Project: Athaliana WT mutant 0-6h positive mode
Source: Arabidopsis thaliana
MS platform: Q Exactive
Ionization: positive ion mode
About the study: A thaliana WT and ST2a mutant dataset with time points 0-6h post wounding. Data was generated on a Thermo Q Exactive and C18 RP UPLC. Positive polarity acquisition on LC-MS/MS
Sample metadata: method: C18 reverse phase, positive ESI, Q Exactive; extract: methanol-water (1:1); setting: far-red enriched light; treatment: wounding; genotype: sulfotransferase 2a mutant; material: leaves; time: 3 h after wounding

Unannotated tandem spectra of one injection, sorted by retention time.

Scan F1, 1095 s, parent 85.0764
85.0766:100 68.0501:22 58.0658:13 56.0502:3 82.0767:2

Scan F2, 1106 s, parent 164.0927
164.0932:100 122.0714:95 54.0345:87 81.0452:80 123.0747:64 123.0665:60 82.0530:56 95.0608:41 55.0378:40 123.0917:37

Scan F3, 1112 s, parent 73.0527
56.0501:100 73.0528:21 58.0294:20

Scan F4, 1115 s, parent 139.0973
139.0977:100 122.0714:67 97.0764:40 56.0501:28 81.0452:24 96.0812:23 70.0657:23 95.0608:20 98.0716:19 97.0638:17

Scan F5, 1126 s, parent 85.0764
85.0765:100 68.0501:30 58.0658:17 54.0261:2 56.0502:2

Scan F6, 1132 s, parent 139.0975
139.0977:100 122.0714:71 97.0764:39 56.0501:28 70.0657:26 81.0453:25 95.0608:19 97.0638:18 96.0812:18 98.0716:17

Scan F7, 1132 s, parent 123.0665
123.0666:100 82.0531:81 81.0453:46 54.0345:32 96.0560:20 82.0657:17 82.0406:17 95.0608:16 55.0297:16 82.0486:15

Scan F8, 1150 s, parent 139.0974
139.0977:100 122.0714:71 97.0764:43 56.0501:28 70.0657:26 81.0452:23 98.0716:18 97.0638:15 96.0812:15 80.0500:14

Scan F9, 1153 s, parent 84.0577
57.0535:100 56.0501:71 84.0561:51 67.0297:4

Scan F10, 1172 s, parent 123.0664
82.0531:100 123.0665:90 81.0452:56 54.0345:38 82.0405:21 96.0560:18 55.0297:17 95.0608:17 82.0656:15 96.0641:14

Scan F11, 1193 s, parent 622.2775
563.2647:100 622.2776:74 475.2122:70 535.2339:59 503.2073:36 447.1812:27 461.1967:27 607.2545:23 476.2203:20 562.2557:20

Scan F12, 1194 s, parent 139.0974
139.0977:100 122.0714:73 97.0764:42 56.0501:33 81.0452:28 70.0657:28 98.0716:20 96.0811:20 97.0638:19 107.0607:18

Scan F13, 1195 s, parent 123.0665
82.0531:100 123.0665:75 81.0453:31 54.0345:21 96.0560:13 96.0641:11 55.0297:10 95.0608:10 80.0500:8 67.0297:7

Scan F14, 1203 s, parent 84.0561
57.0535:100 56.0501:76 84.0561:48 67.0296:5

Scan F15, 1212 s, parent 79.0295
52.0189:100 79.0296:12

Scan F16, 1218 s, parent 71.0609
71.0610:100 54.0345:11 56.0501:2 69.0534:1 56.0457:1

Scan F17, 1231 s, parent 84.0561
57.0535:100 56.0501:67 84.0561:55

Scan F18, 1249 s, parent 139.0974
139.0978:100 122.0714:68 97.0764:42 56.0501:27 81.0452:26 70.0658:24 96.0812:18 98.0716:17 97.0638:17 122.0965:16

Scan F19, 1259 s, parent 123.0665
123.0666:100 82.0531:90 81.0452:56 54.0345:32 96.0560:28 82.0406:21 82.0487:20 82.0656:19 95.0608:18 55.0297:16

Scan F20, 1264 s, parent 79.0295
52.0188:100 79.0296:10

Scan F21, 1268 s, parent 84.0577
57.0535:100 56.0501:71 84.0562:47

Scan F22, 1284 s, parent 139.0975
139.0977:100 122.0714:70 97.0764:42 56.0501:28 70.0657:27 81.0452:24 96.0812:20 98.0716:16 80.0499:15 122.0965:15

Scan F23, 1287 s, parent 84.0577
57.0535:100 56.0501:69 84.0562:46 67.0297:5

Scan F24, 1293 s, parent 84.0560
57.0535:100 56.0501:69 84.0561:55 67.0296:4

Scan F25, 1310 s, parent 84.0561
57.0535:100 56.0501:70 84.0562:54 67.0297:5

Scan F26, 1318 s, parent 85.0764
85.0765:100 68.0501:32 58.0658:27

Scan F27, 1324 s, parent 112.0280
89.0024:100 79.9972:21 98.0076:13 70.0657:10 59.9308:6 100.9570:5

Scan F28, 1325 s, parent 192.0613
128.0193:100 100.0247:38 68.9827:37 86.9931:36 82.0143:29 110.0089:26 105.0035:17 151.0352:15 146.0296:10 68.9527:6

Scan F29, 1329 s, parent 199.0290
106.9923:100 78.9976:82 125.0027:77 158.0029:58 97.0080:42 63.0028:23 176.0133:15 60.9871:13 130.0080:7

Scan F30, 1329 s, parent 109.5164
87.0046:100 88.0047:77 77.9993:67 72.9377:36 90.9481:13 90.0091:11 97.0099:9 78.9996:8 73.9381:8 99.0139:6

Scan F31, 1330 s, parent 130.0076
97.0080:100 120.0237:29 78.9976:24 85.0074:18 60.9871:10 67.9355:9 126.9721:7 108.0230:4

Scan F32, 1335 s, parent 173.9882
122.0194:100 99.0037:81 151.0175:66 150.0142:56 123.0228:52 148.9769:49 130.9665:28 97.0080:27 71.9299:26 72.9377:16

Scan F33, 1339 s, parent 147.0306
124.0151:100 60.9871:19 78.9976:11 147.0308:8 97.0080:7 64.9278:6 123.9644:5 142.0254:5

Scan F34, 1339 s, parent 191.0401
140.0298:100 168.0246:60 113.9639:25 105.9633:23 150.0141:20 138.0341:15 72.9377:14 122.0194:13 116.9664:11 163.0457:11

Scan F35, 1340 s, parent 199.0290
125.0027:100 106.9923:81 78.9976:69 97.0080:58 158.0028:55 176.0134:17 63.0028:16 60.9871:11 74.0970:9 130.0080:6

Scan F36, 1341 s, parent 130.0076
97.0080:100 120.0237:28 78.9976:22 60.9871:10 85.0073:8 84.0813:4

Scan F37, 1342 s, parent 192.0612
128.0193:100 100.0247:41 105.0035:31 86.9932:26 146.0297:17 68.9827:14 82.0143:14 151.0350:14 118.0350:11 68.9433:11

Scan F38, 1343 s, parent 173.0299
122.0194:100 150.0142:89 99.0036:38 132.0036:36 80.9932:32 104.0090:23 60.9871:19 90.9037:12 78.9976:7 131.9298:4

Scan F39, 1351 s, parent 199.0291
125.0027:100 106.9922:68 97.0080:66 78.9976:62 158.0029:46 176.0133:20 74.0970:16 63.0028:12 60.9871:7 148.0185:4

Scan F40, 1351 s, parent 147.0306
124.0150:100 97.0080:16 78.9975:14 60.9871:11 147.0307:10 142.0254:7 123.9644:6 64.9278:6 122.0193:5

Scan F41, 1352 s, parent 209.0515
145.0093:100 121.9935:96 84.9602:90 163.0198:41 140.0038:40 103.9831:22 168.0254:15 102.9705:13 85.9635:10 56.9654:9

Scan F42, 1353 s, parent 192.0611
128.0193:100 100.0247:45 105.0036:33 86.9932:27 146.0297:17 68.9827:16 82.0143:12 151.0350:12 118.0350:10 68.9433:10

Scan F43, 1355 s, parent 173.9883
148.9769:100 122.0194:77 99.0037:74 151.0174:55 130.9665:55 71.9299:46 123.0227:46 150.0141:43 72.9377:30 89.9403:28

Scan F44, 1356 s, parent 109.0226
86.0069:100 77.0017:54 70.9424:16 88.9528:8 74.9982:4

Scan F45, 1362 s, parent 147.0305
124.0150:100 97.0079:21 78.9976:12 60.9871:11 142.0253:10 147.0307:8 123.9643:4 122.0193:4

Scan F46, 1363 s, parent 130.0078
97.0080:100 120.0237:22 78.9976:21 60.9871:9

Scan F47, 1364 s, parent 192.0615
128.0194:100 100.0247:44 105.0036:36 86.9932:30 68.9827:18 146.0297:16 82.0143:13 118.0351:13 110.0089:12 151.0351:11

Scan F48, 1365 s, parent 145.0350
122.0194:100 60.9871:27 78.9975:20 97.0080:9 104.0089:5

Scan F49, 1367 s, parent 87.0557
87.0558:100 59.0611:15 70.0657:14 69.0454:11 59.0692:8 60.0450:7 79.0971:6 50.0429:5 80.9711:5

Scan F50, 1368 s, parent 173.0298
122.0194:100 150.0142:83 99.0037:47 132.0037:22 80.9932:15 60.9871:13 78.9976:10 104.0090:9 97.0080:7 90.9036:5

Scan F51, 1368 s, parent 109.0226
86.0069:100 77.0017:49 70.9424:15 88.9528:7

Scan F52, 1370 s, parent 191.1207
113.9639:100 140.0296:95 116.9663:95 167.9769:75 168.0245:66 105.9632:63 80.9455:62 139.9820:60 72.9377:59 131.9743:27

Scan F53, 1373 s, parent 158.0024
97.0080:100 125.0026:82 78.9975:29 106.9922:28 112.1123:6 148.0183:4

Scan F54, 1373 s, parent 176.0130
97.0080:100 125.0026:85 78.9976:35 106.9922:34 158.0028:21 176.0133:14 138.0341:11 148.0185:8 166.0289:7 60.9871:7

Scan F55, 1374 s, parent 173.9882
148.9769:100 130.9664:51 122.0193:50 99.0036:46 71.9299:40 151.0175:39 150.0141:31 72.9377:30 89.9403:29 123.0227:28

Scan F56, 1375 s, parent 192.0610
128.0194:100 100.0247:44 105.0036:34 86.9932:29 68.9828:19 146.0298:16 82.0143:15 118.0352:11 151.0352:9 110.0089:9

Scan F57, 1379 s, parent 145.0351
122.0194:100 60.9871:24 78.9976:20 97.0080:13

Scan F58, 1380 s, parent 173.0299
122.0194:100 150.0142:83 99.0037:43 132.0036:22 80.9932:14 60.9871:12 78.9976:11 97.0080:7 104.0090:7 90.9037:6

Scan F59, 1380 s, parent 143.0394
120.0237:100 97.0080:57 78.9976:42 60.9871:27 101.0713:13 60.9584:7 102.0136:7 125.0234:6 138.0343:5 97.0288:4

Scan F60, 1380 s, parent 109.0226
86.0069:100 77.0016:46 70.9424:13 88.9528:7 67.0549:6

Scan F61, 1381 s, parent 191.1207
116.9663:100 167.9770:89 105.9633:75 140.0297:75 80.9456:72 113.9639:71 139.9821:66 168.0247:48 72.9377:39 131.9742:24

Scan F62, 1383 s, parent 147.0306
124.0151:100 97.0080:20 78.9976:12 142.0254:10 60.9871:8 147.0309:5 122.0193:5

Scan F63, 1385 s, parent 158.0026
97.0080:100 125.0026:88 78.9976:34 106.9922:29 112.1123:6 60.9871:5 63.0027:4

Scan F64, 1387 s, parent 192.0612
128.0194:100 100.0247:44 105.0036:37 86.9932:33 146.0297:17 68.9828:17 82.0143:12 118.0351:11 110.0090:10 123.9646:8

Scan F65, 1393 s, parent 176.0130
97.0080:100 125.0026:97 78.9976:43 106.9922:40 158.0028:23 176.0132:13 60.9871:7 138.0341:6 148.0184:5 120.0237:5

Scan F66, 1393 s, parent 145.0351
122.0194:100 60.9871:25 78.9975:18 97.0080:10 104.0089:5

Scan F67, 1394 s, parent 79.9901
62.9906:100 63.0003:85 74.7777:34 74.0142:33 66.1470:32 72.8230:31 60.9089:31 51.7956:28 75.6265:28 58.7696:28

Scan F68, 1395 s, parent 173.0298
122.0194:100 150.0141:89 99.0036:49 132.0036:21 97.0080:12 90.9037:10 78.9975:9 60.9871:8 80.9932:8 149.9403:6

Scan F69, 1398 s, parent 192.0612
128.0194:100 100.0247:39 86.9932:33 105.0036:32 68.9827:17 146.0297:14 82.0142:12 169.0345:11 118.0350:9 110.0090:9

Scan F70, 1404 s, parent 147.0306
124.0151:100 97.0080:18 78.9976:13 60.9871:12 142.0254:9 120.0557:6 122.0193:5 123.9645:5 64.9278:5 147.0308:4

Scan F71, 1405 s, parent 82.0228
71.0297:100 62.0244:23

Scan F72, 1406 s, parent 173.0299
122.0194:100 150.0142:84 99.0037:46 132.0036:21 90.9037:15 97.0080:12 78.9976:11 80.9932:10 60.9871:9 149.9403:6

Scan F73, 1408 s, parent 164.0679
100.0247:100 118.0350:34 82.0143:17 82.9968:6 123.0405:5 91.0545:4 140.0296:4

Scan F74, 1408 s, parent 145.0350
122.0194:100 60.9871:25 78.9976:16 97.0080:13 104.0088:5 75.0267:4

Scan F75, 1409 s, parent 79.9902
63.0003:100 62.9906:97 67.6366:34 78.0876:31 58.4977:31 56.8828:30

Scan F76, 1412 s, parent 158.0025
97.0080:100 125.0027:89 78.9976:34 106.9922:32 111.9686:5 60.9871:5 63.0027:4

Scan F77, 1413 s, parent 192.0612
128.0193:100 100.0247:43 105.0036:35 86.9932:29 68.9827:18 169.0347:16 146.0298:16 82.0143:16 118.0351:10 123.9648:9

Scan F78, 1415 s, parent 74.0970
56.0501:100 74.0970:57 57.0342:14

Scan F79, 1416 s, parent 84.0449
84.0449:100 56.0501:23 67.0297:1

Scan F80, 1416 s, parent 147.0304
124.0150:100 97.0080:22 78.9976:12 142.0254:12 60.9871:10 120.0558:6 123.9645:5 122.0193:5

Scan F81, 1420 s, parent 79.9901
63.0002:100 62.9906:98 53.0393:57 51.6390:24 66.1893:24

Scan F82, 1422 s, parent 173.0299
122.0194:100 150.0142:88 99.0037:47 132.0037:18 90.9037:16 97.0080:12 149.9403:9 80.9932:9 78.9976:8 60.9871:8

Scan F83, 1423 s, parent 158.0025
97.0080:100 125.0026:82 78.9976:37 106.9922:29 111.9686:8 60.9871:5 70.9424:5 54.9475:4

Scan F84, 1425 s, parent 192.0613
128.0194:100 100.0247:42 105.0036:37 86.9932:31 169.0347:26 146.0297:18 68.9827:18 82.0144:12 118.0352:12 123.9646:9

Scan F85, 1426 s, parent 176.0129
97.0081:100 125.0027:92 106.9923:38 78.9976:35 158.0029:25 176.0134:13 60.9871:6

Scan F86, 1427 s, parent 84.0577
84.0561:100 56.0501:64

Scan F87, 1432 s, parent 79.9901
62.9905:100 63.0004:71 53.0392:46 54.9620:34 55.3418:34 60.8801:33 62.5024:31 61.3868:29

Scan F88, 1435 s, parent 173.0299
122.0194:100 150.0141:77 99.0036:52 90.9037:21 132.0036:17 97.0080:14 149.9403:12 78.9976:8 60.9871:7 80.9932:7

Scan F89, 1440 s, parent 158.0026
97.0080:100 125.0027:82 78.9976:27 106.9922:27 111.9686:12 70.9424:7 54.9476:6 129.9789:5 60.9871:4

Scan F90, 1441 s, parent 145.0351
122.0194:100 97.0080:29 78.9976:18 60.9871:14 93.0371:7 75.0266:6

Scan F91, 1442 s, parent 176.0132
97.0080:100 125.0027:93 78.9976:37 106.9922:36 158.0028:22 176.0134:14 81.0010:6 60.9871:5

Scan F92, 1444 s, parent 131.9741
122.0194:100 99.0036:71 97.0080:33 61.0113:17 78.9976:17 60.9871:12 80.9933:5 90.9037:4

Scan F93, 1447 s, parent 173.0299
122.0194:100 150.0142:87 99.0037:53 90.9037:25 132.0036:17 97.0080:16 149.9404:13 78.9976:10 60.9871:7 80.9932:6

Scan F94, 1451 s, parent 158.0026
97.0080:100 125.0027:92 78.9976:36 106.9923:35 111.9686:18 70.9424:9 129.9790:8 54.9475:7 60.9871:5 63.0028:4

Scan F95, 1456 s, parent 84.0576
84.0561:100 56.0501:60 67.0297:3

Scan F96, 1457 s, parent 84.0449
84.0449:100 56.0501:20

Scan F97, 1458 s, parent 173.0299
122.0194:100 150.0142:90 99.0037:50 90.9037:25 132.0036:19 149.9403:17 97.0080:14 80.9932:9 78.9976:9 60.9871:9

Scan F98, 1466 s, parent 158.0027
97.0080:100 125.0026:85 78.9976:30 106.9922:27 111.9686:22 70.9424:12 129.9789:10 54.9475:9 88.9528:5 60.9870:4

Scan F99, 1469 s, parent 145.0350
122.0194:100 97.0080:33 78.9975:15 93.0370:15 60.9871:11 75.0266:7 99.0444:5 121.9662:5

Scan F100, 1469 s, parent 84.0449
84.0449:100 56.0501:23
